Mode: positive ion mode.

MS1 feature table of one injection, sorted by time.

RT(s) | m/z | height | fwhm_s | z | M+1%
690 | 461.188 | 9.1e0 | 3 | - | -
690 | 101.075 | 8.0e0 | 4 | - | -
690 | 471.256 | 2.4e1 | 4 | - | -
690 | 158.001 | 1.9e1 | 10 | - | -
690 | 302.978 | 1.8e1 | 3 | - | -
690 | 469.129 | 1.6e1 | 3 | - | -
690 | 241.879 | 1.1e1 | 5 | - | -
690 | 243.886 | 1.0e1 | 10 | - | -
691 | 532.211 | 1.3e1 | 4 | - | -
691 | 523.342 | 2.9e1 | 4 | - | -
691 | 337.271 | 2.2e1 | 6 | - | -
692 | 113.964 | 4.6e1 | 18 | - | -
692 | 412.209 | 3.5e1 | 5 | - | -
692 | 563.186 | 2.5e1 | 6 | - | -
692 | 288.123 | 1.4e1 | 4 | - | -
692 | 154.996 | 1.4e1 | 5 | - | -
692 | 1026.585 | 1.3e1 | 3 | - | -
692 | 104.109 | 9.5e0 | 5 | - | -
692 | 125.962 | 7.1e0 | 6 | - | -
692 | 548.295 | 1.7e1 | 4 | - | -
692 | 287.125 | 1.6e1 | 3 | - | -
692 | 282.086 | 6.1e0 | 3 | - | -
692 | 569.700 | 6.1e0 | 3 | - | -
692 | 102.032 | 6.1e0 | 3 | - | -
693 | 619.253 | 2.7e1 | 6 | - | -
693 | 240.103 | 1.6e1 | 3 | - | -
693 | 111.978 | 1.6e1 | 4 | - | -
693 | 100.015 | 8.9e0 | 3 | - | -
693 | 143.965 | 2.7e1 | 4 | - | -
694 | 141.966 | 4.0e1 | 6 | - | -
694 | 632.196 | 3.1e1 | 6 | - | -
694 | 128.952 | 2.9e1 | 14 | - | -
694 | 601.257 | 1.5e1 | 5 | - | -
695 | 635.202 | 5.2e1 | 5 | - | -
696 | 560.374 | 3.7e1 | 3 | - | -
696 | 311.030 | 1.8e1 | 7 | - | -
696 | 113.014 | 1.8e1 | 11 | - | -
696 | 165.984 | 1.3e1 | 3 | - | -
696 | 313.023 | 8.1e0 | 4 | - | -
696 | 546.354 | 4.2e1 | 4 | - | -
696 | 515.313 | 2.1e1 | 3 | - | -
696 | 101.513 | 9.1e0 | 6 | - | -
696 | 674.190 | 6.1e0 | 5 | - | -
697 | 543.274 | 4.7e1 | 2 | 1 | 35
697 | 141.960 | 4.2e1 | 4 | - | -
697 | 258.895 | 1.0e1 | 5 | - | -
697 | 153.985 | 5.9e0 | 4 | - | -
697 | 568.226 | 3.7e1 | 4 | - | -
697 | 569.241 | 3.3e1 | 5 | - | -
698 | 111.986 | 1.7e1 | 5 | - | -
698 | 610.249 | 1.3e1 | 7 | - | -
698 | 110.523 | 8.1e0 | 6 | - | -
699 | 110.017 | 3.2e1 | 14 | - | -
699 | 141.986 | 2.2e1 | 7 | - | -
700 | 101.067 | 1.3e1 | 3 | - | -
700 | 102.010 | 8.1e0 | 6 | - | -
701 | 139.989 | 3.9e1 | 10 | - | -
701 | 140.995 | 2.1e1 | 6 | - | -
702 | 338.282 | 3.3e1 | 5 | - | -
703 | 111.520 | 2.9e1 | 38 | - | -
703 | 128.949 | 2.4e1 | 4 | - | -
703 | 241.889 | 1.6e1 | 8 | - | -
703 | 110.524 | 9.1e0 | 3 | - | -
704 | 117.963 | 1.6e1 | 3 | - | -
704 | 182.192 | 6.3e0 | 4 | - | -
704 | 101.070 | 1.2e1 | 8 | - | -
705 | 139.986 | 3.9e1 | 5 | - | -
705 | 130.967 | 2.7e1 | 34 | - | -
705 | 111.981 | 1.2e1 | 5 | - | -
706 | 186.963 | 3.4e1 | 3 | - | -
706 | 143.963 | 3.2e1 | 5 | - | -
706 | 115.965 | 2.5e1 | 12 | - | -
706 | 504.263 | 9.1e0 | 4 | - | -
706 | 149.033 | 6.1e0 | 3 | - | -
707 | 110.018 | 3.8e1 | 50 | - | -
707 | 114.014 | 7.1e0 | 4 | - | -
707 | 313.902 | 9.1e0 | 9 | - | -
708 | 112.520 | 2.0e1 | 14 | - | -
708 | 1102.809 | 8.1e0 | 5 | - | -
708 | 100.964 | 6.0e0 | 5 | - | -
709 | 280.240 | 2.3e1 | 4 | - | -
709 | 169.978 | 8.1e0 | 6 | - | -
710 | 792.568 | 1.3e1 | 4 | - | -
710 | 243.886 | 1.0e1 | 6 | - | -
711 | 111.979 | 1.1e1 | 3 | - | -
711 | 140.994 | 1.8e1 | 4 | - | -
712 | 111.522 | 2.7e1 | 4 | - | -
712 | 115.965 | 2.6e1 | 13 | - | -
712 | 241.885 | 2.3e1 | 14 | - | -
712 | 158.003 | 2.2e1 | 24 | - | -
712 | 141.961 | 4.8e1 | 17 | - | -
713 | 100.011 | 1.3e1 | 7 | - | -
713 | 110.016 | 3.0e1 | 6 | - | -
713 | 490.265 | 2.9e1 | 5 | - | -
713 | 529.257 | 1.4e1 | 3 | - | -
713 | 130.011 | 1.2e1 | 6 | - | -
713 | 560.170 | 1.1e1 | 6 | - | -
714 | 507.263 | 3.7e1 | 4 | - | -
714 | 463.214 | 7.1e0 | 5 | - | -
714 | 507.270 | 4.8e1 | 5 | 1 | 29
714 | 111.518 | 3.4e1 | 19 | - | -
714 | 112.517 | 2.2e1 | 8 | - | -
714 | 128.953 | 2.2e1 | 7 | - | -
714 | 704.517 | 1.4e1 | 4 | - | -
714 | 472.232 | 1.0e1 | 3 | - | -
715 | 336.268 | 2.3e1 | 7 | - | -
715 | 223.990 | 1.4e1 | 6 | - | -
715 | 101.507 | 9.1e0 | 6 | - | -
715 | 184.987 | 3.2e1 | 9 | - | -
715 | 156.984 | 1.4e1 | 4 | - | -
716 | 140.999 | 2.3e1 | 5 | - | -
716 | 542.419 | 9.1e0 | 4 | - | -
716 | 101.006 | 8.9e0 | 3 | - | -
717 | 261.226 | 1.8e1 | 5 | - | -
717 | 313.910 | 7.1e0 | 5 | - | -
717 | 433.235 | 4.0e1 | 8 | - | -
717 | 616.459 | 3.2e1 | 3 | - | -
717 | 186.959 | 2.7e1 | 3 | - | -
718 | 109.518 | 6.1e0 | 4 | - | -
718 | 572.437 | 5.1e1 | 6 | - | -
718 | 380.348 | 8.1e0 | 2 | - | -
718 | 487.159 | 7.1e0 | 4 | - | -
719 | 101.071 | 1.1e1 | 5 | - | -
719 | 128.950 | 2.6e1 | 9 | - | -
719 | 555.414 | 1.1e1 | 5 | - | -
719 | 165.990 | 9.1e0 | 5 | - | -
719 | 155.981 | 6.1e0 | 6 | - | -
720 | 542.423 | 2.1e1 | 4 | - | -
720 | 125.960 | 8.1e0 | 2 | - | -
720 | 140.963 | 5.6e0 | 4 | - | -
721 | 467.360 | 4.3e1 | 4 | - | -
721 | 533.360 | 2.9e1 | 5 | - | -
721 | 142.991 | 1.3e1 | 3 | - | -
721 | 169.977 | 8.1e0 | 5 | - | -
721 | 485.394 | 3.2e1 | 7 | - | -
721 | 241.889 | 2.5e1 | 4 | - | -
722 | 156.996 | 9.1e0 | 7 | - | -
722 | 258.889 | 7.1e0 | 4 | - | -
723 | 138.982 | 8.6e0 | 9 | - | -
723 | 113.965 | 4.6e1 | 10 | - | -
723 | 411.352 | 2.1e1 | 2 | - | -
723 | 117.960 | 1.3e1 | 8 | - | -
723 | 133.087 | 1.0e1 | 3 | - | -
724 | 469.395 | 2.3e1 | 4 | - | -
724 | 154.973 | 1.8e1 | 5 | - | -
724 | 352.301 | 3.1e1 | 5 | - | -
724 | 438.376 | 1.3e1 | 4 | - | -
724 | 130.009 | 9.9e0 | 2 | - | -
725 | 358.267 | 3.2e1 | 5 | - | -
725 | 137.962 | 1.0e1 | 4 | - | -
725 | 171.988 | 7.1e0 | 8 | - | -
725 | 125.963 | 8.1e0 | 5 | - | -
726 | 182.969 | 2.3e1 | 7 | - | -
726 | 459.330 | 2.1e1 | 9 | - | -
727 | 142.994 | 1.1e1 | 4 | - | -
727 | 144.982 | 1.0e1 | 5 | - | -
728 | 101.507 | 8.1e0 | 14 | - | -
728 | 113.016 | 2.5e1 | 40 | - | -
728 | 438.374 | 1.4e1 | 7 | - | -
728 | 111.978 | 1.3e1 | 10 | - | -
729 | 184.986 | 4.1e1 | 13 | - | -
729 | 115.967 | 2.8e1 | 7 | - | -
729 | 436.281 | 1.3e1 | 4 | - | -
729 | 138.977 | 7.7e0 | 3 | - | -
729 | 158.001 | 2.5e1 | 4 | - | -
729 | 101.010 | 8.1e0 | 3 | - | -
730 | 410.350 | 2.1e1 | 5 | - | -
730 | 286.910 | 6.1e0 | 5 | - | -
730 | 580.291 | 2.8e1 | 5 | - | -
730 | 161.101 | 1.1e1 | 4 | - | -
730 | 139.023 | 5.7e0 | 6 | - | -
731 | 371.278 | 2.8e1 | 2 | - | -
731 | 598.290 | 1.6e1 | 6 | - | -
731 | 433.229 | 1.6e1 | 5 | - | -
731 | 141.958 | 3.3e1 | 4 | - | -
731 | 576.393 | 8.1e0 | 5 | - | -
731 | 114.016 | 7.1e0 | 9 | - | -
731 | 124.959 | 6.1e0 | 3 | - | -
732 | 651.207 | 9.1e0 | 4 | - | -
732 | 100.008 | 1.5e1 | 9 | - | -
732 | 178.999 | 6.1e0 | 3 | - | -
733 | 130.967 | 2.1e1 | 7 | - | -
733 | 327.249 | 2.1e1 | 7 | - | -
733 | 350.325 | 1.9e1 | 4 | - | -
733 | 165.990 | 1.6e1 | 6 | - | -
733 | 138.972 | 5.9e0 | 3 | - | -
733 | 186.965 | 3.0e1 | 4 | - | -
733 | 480.305 | 1.6e1 | 5 | - | -
733 | 110.515 | 6.1e0 | 5 | - | -
734 | 371.281 | 2.6e1 | 4 | - | -
734 | 488.356 | 1.7e1 | 3 | - | -
735 | 223.989 | 1.2e1 | 3 | - | -
735 | 130.005 | 6.1e0 | 2 | - | -
736 | 335.256 | 2.6e1 | 4 | - | -
737 | 165.983 | 1.6e1 | 8 | - | -
737 | 130.966 | 1.8e1 | 13 | - | -
737 | 117.962 | 1.1e1 | 4 | - | -
738 | 113.965 | 4.4e1 | 11 | - | -
738 | 115.963 | 2.6e1 | 10 | - | -
739 | 125.962 | 7.1e0 | 6 | - | -
739 | 110.517 | 6.1e0 | 5 | - | -
740 | 349.290 | 1.3e1 | 5 | - | -
741 | 140.999 | 2.4e1 | 6 | - | -
741 | 138.969 | 9.1e0 | 8 | - | -
741 | 101.072 | 1.3e1 | 14 | - | -
742 | 241.884 | 2.1e1 | 11 | - | -
742 | 184.986 | 4.5e1 | 8 | - | -
742 | 112.517 | 2.3e1 | 22 | - | -
742 | 454.368 | 1.0e1 | 4 | - | -
743 | 507.277 | 6.1e0 | 5 | - | -
743 | 335.260 | 4.9e1 | 6 | - | -
743 | 113.015 | 2.4e1 | 3 | - | -
743 | 178.995 | 1.3e1 | 5 | - | -
743 | 153.960 | 9.9e0 | 5 | - | -
743 | 282.918 | 9.1e0 | 8 | - | -
743 | 139.022 | 7.1e0 | 10 | - | -
744 | 115.967 | 3.7e1 | 8 | - | -
744 | 117.962 | 9.1e0 | 6 | - | -
744 | 100.013 | 1.8e1 | 20 | - | -
744 | 101.009 | 1.0e1 | 4 | - | -
744 | 101.508 | 1.0e1 | 5 | - | -
744 | 159.975 | 7.1e0 | 4 | - | -
744 | 114.966 | 6.1e0 | 4 | - | -
745 | 110.521 | 8.1e0 | 3 | - | -
745 | 182.190 | 8.1e0 | 5 | - | -
745 | 144.971 | 6.1e0 | 5 | - | -
746 | 111.975 | 1.0e1 | 4 | - | -
746 | 484.380 | 7.3e0 | 6 | - | -
747 | 186.956 | 2.1e1 | 4 | - | -
747 | 165.987 | 1.8e1 | 5 | - | -
747 | 130.007 | 1.1e1 | 9 | - | -
747 | 145.953 | 1.8e1 | 2 | - | -
748 | 128.956 | 1.8e1 | 5 | - | -
748 | 156.991 | 1.4e1 | 6 | - | -
748 | 433.233 | 1.1e1 | 3 | - | -
748 | 313.223 | 6.1e0 | 4 | - | -
748 | 187.981 | 6.5e0 | 6 | - | -
749 | 158.964 | 4.9e1 | 21 | - | -
749 | 138.969 | 6.1e0 | 5 | - | -
749 | 257.906 | 7.1e0 | 6 | - | -
750 | 480.300 | 3.3e1 | 4 | - | -
750 | 112.519 | 2.7e1 | 14 | - | -
750 | 468.378 | 8.1e0 | 4 | - | -
750 | 102.506 | 7.1e0 | 5 | - | -
751 | 102.130 | 6.1e0 | 4 | - | -
751 | 498.402 | 6.1e0 | 6 | - | -
752 | 524.378 | 1.8e1 | 4 | - | -
752 | 117.954 | 1.3e1 | 4 | - | -
752 | 512.408 | 2.3e1 | 6 | - | -
753 | 433.229 | 1.7e1 | 4 | - | -
753 | 130.968 | 1.7e1 | 6 | - | -
753 | 556.433 | 1.7e1 | 3 | - | -
753 | 380.336 | 9.1e0 | 3 | - | -
754 | 141.964 | 4.5e1 | 4 | - | -
754 | 114.016 | 6.1e0 | 5 | - | -
754 | 101.069 | 1.4e1 | 5 | - | -
755 | 156.996 | 1.1e1 | 5 | - | -
755 | 140.997 | 2.5e1 | 13 | - | -
755 | 335.270 | 1.3e1 | 5 | - | -
755 | 153.982 | 9.1e0 | 5 | - | -
756 | 182.967 | 3.3e1 | 6 | - | -
756 | 150.026 | 8.8e0 | 4 | - | -
757 | 184.985 | 4.6e1 | 8 | - | -
757 | 241.887 | 2.5e1 | 4 | - | -
757 | 112.516 | 2.4e1 | 16 | - | -
757 | 112.968 | 1.3e1 | 3 | - | -
757 | 149.022 | 3.3e1 | 2 | - | -
757 | 158.002 | 1.8e1 | 3 | - | -
758 | 184.990 | 4.5e1 | 14 | - | -
758 | 110.018 | 3.5e1 | 15 | - | -
758 | 154.970 | 1.2e1 | 3 | - | -
758 | 114.015 | 7.1e0 | 7 | - | -
758 | 102.031 | 6.1e0 | 6 | - | -
759 | 113.017 | 2.6e1 | 15 | - | -
759 | 513.432 | 6.1e0 | 4 | - | -
760 | 115.969 | 2.8e1 | 7 | - | -
760 | 224.986 | 6.1e0 | 6 | - | -
760 | 130.970 | 1.5e1 | 6 | - | -
760 | 101.006 | 1.2e1 | 4 | - | -
761 | 186.966 | 4.3e1 | 5 | - | -
761 | 113.967 | 3.5e1 | 7 | - | -
761 | 142.991 | 1.2e1 | 5 | - | -
761 | 101.009 | 8.1e0 | 9 | - | -
761 | 313.905 | 8.1e0 | 4 | - | -
761 | 156.986 | 1.3e1 | 5 | - | -
761 | 130.006 | 9.5e0 | 5 | - | -
762 | 112.953 | 8.1e0 | 4 | - | -
762 | 101.075 | 1.0e1 | 5 | - | -
763 | 158.000 | 1.6e1 | 3 | - | -
763 | 110.519 | 7.1e0 | 9 | - | -
764 | 424.357 | 1.4e1 | 6 | - | -
764 | 140.954 | 1.2e1 | 13 | - | -
764 | 100.956 | 1.1e1 | 6 | - | -
764 | 433.236 | 9.1e0 | 4 | - | -
764 | 158.962 | 4.1e1 | 16 | - | -
764 | 115.965 | 3.5e1 | 28 | - | -
764 | 130.963 | 1.4e1 | 5 | - | -
764 | 363.306 | 6.1e0 | 3 | - | -
765 | 474.333 | 1.4e1 | 4 | - | -
765 | 125.969 | 1.0e1 | 6 | - | -
765 | 451.364 | 9.1e0 | 5 | - | -
765 | 223.988 | 1.7e1 | 7 | - | -
765 | 313.909 | 8.1e0 | 4 | - | -
766 | 473.343 | 2.6e1 | 8 | - | -
766 | 154.972 | 1.6e1 | 5 | - | -
766 | 124.963 | 7.1e0 | 8 | - | -
766 | 213.890 | 6.1e0 | 5 | - | -
767 | 154.965 | 1.1e1 | 5 | - | -
767 | 622.368 | 7.1e0 | 6 | - | -
767 | 130.009 | 7.1e0 | 5 | - | -
768 | 101.068 | 1.7e1 | 5 | - | -
768 | 165.983 | 1.9e1 | 4 | - | -
769 | 143.961 | 4.7e1 | 24 | - | -
769 | 112.518 | 3.0e1 | 6 | - | -
769 | 182.961 | 2.9e1 | 10 | - | -
769 | 137.961 | 1.7e1 | 6 | - | -
769 | 159.969 | 8.1e0 | 7 | - | -
769 | 430.314 | 1.7e1 | 5 | - | -
769 | 128.953 | 1.4e1 | 10 | - | -
769 | 101.503 | 1.0e1 | 5 | - | -
769 | 169.985 | 6.1e0 | 3 | - | -
770 | 241.888 | 2.6e1 | 6 | - | -
770 | 149.029 | 7.1e0 | 4 | - | -
770 | 117.957 | 1.3e1 | 6 | - | -
770 | 111.977 | 1.1e1 | 6 | - | -
770 | 430.325 | 9.1e0 | 7 | - | -
770 | 101.007 | 7.1e0 | 6 | - | -
771 | 385.289 | 3.2e1 | 5 | - | -
771 | 130.968 | 1.4e1 | 6 | - | -
771 | 156.991 | 1.2e1 | 10 | - | -
771 | 471.266 | 1.0e1 | 3 | - | -
771 | 380.347 | 7.1e0 | 3 | - | -
772 | 144.986 | 1.5e1 | 7 | - | -
772 | 108.960 | 6.1e0 | 5 | - | -
772 | 313.904 | 1.1e1 | 3 | - | -
773 | 100.963 | 8.1e0 | 4 | - | -
773 | 184.984 | 4.2e1 | 6 | - | -
774 | 531.265 | 2.6e1 | 8 | - | -
774 | 556.435 | 7.1e0 | 6 | - | -
774 | 408.367 | 1.5e1 | 7 | - | -
775 | 158.961 | 3.7e1 | 4 | - | -
775 | 115.968 | 3.4e1 | 7 | - | -
775 | 117.965 | 1.4e1 | 5 | - | -
775 | 567.187 | 1.3e1 | 3 | - | -
775 | 125.970 | 1.0e1 | 8 | - | -
776 | 491.276 | 3.7e1 | 4 | - | -
776 | 473.259 | 3.4e1 | 5 | - | -
776 | 113.014 | 2.7e1 | 20 | - | -
776 | 363.308 | 2.3e1 | 7 | - | -
776 | 223.993 | 1.5e1 | 4 | - | -
776 | 563.207 | 1.4e1 | 7 | - | -
777 | 604.194 | 9.1e0 | 5 | - | -
777 | 184.988 | 4.5e1 | 7 | - | -
777 | 143.960 | 3.7e1 | 10 | - | -
777 | 491.268 | 3.5e1 | 4 | - | -
777 | 145.953 | 1.8e1 | 6 | - | -
777 | 128.953 | 1.8e1 | 8 | - | -
777 | 532.248 | 9.1e0 | 5 | - | -
778 | 112.963 | 1.0e1 | 7 | - | -
778 | 130.008 | 8.1e0 | 5 | - | -
779 | 140.995 | 2.8e1 | 4 | - | -
779 | 114.018 | 9.4e0 | 4 | - | -
779 | 487.317 | 8.1e0 | 3 | - | -
779 | 101.967 | 8.1e0 | 6 | - | -
780 | 142.993 | 2.0e1 | 5 | - | -
780 | 575.412 | 1.0e1 | 3 | - | -
781 | 182.969 | 3.2e1 | 10 | - | -
782 | 100.510 | 5.1e1 | 4 | - | -
782 | 549.395 | 1.0e1 | 8 | - | -
783 | 223.987 | 1.9e1 | 5 | - | -
783 | 130.970 | 1.3e1 | 5 | - | -
783 | 335.265 | 1.2e1 | 6 | - | -
783 | 111.520 | 5.0e1 | 63 | - | -
783 | 465.214 | 1.3e1 | 7 | - | -
784 | 243.884 | 2.9e1 | 8 | - | -
784 | 143.960 | 4.4e1 | 3 | - | -
784 | 113.018 | 2.5e1 | 5 | - | -
784 | 165.993 | 1.7e1 | 8 | - | -
784 | 109.518 | 6.1e0 | 4 | - | -
785 | 112.515 | 3.4e1 | 9 | - | -
785 | 138.985 | 7.6e0 | 4 | - | -
785 | 336.314 | 6.1e0 | 5 | - | -
786 | 137.960 | 1.6e1 | 4 | - | -
786 | 125.970 | 8.9e0 | 3 | - | -
786 | 341.269 | 1.5e1 | 6 | - | -
786 | 711.463 | 1.1e1 | 5 | - | -
786 | 100.959 | 8.6e0 | 3 | - | -
787 | 101.070 | 1.8e1 | 8 | - | -
787 | 385.295 | 1.8e1 | 5 | - | -
788 | 243.891 | 2.1e1 | 3 | - | -
788 | 108.965 | 7.1e0 | 6 | - | -
788 | 143.962 | 4.4e1 | 6 | - | -
788 | 141.956 | 2.6e1 | 6 | - | -
788 | 531.395 | 1.4e1 | 3 | - | -
788 | 101.507 | 1.1e1 | 9 | - | -
789 | 245.878 | 1.1e1 | 5 | - | -
790 | 141.984 | 3.8e1 | 16 | - | -
790 | 117.961 | 1.6e1 | 5 | - | -
790 | 114.016 | 1.2e1 | 3 | - | -
791 | 145.952 | 2.0e1 | 9 | - | -
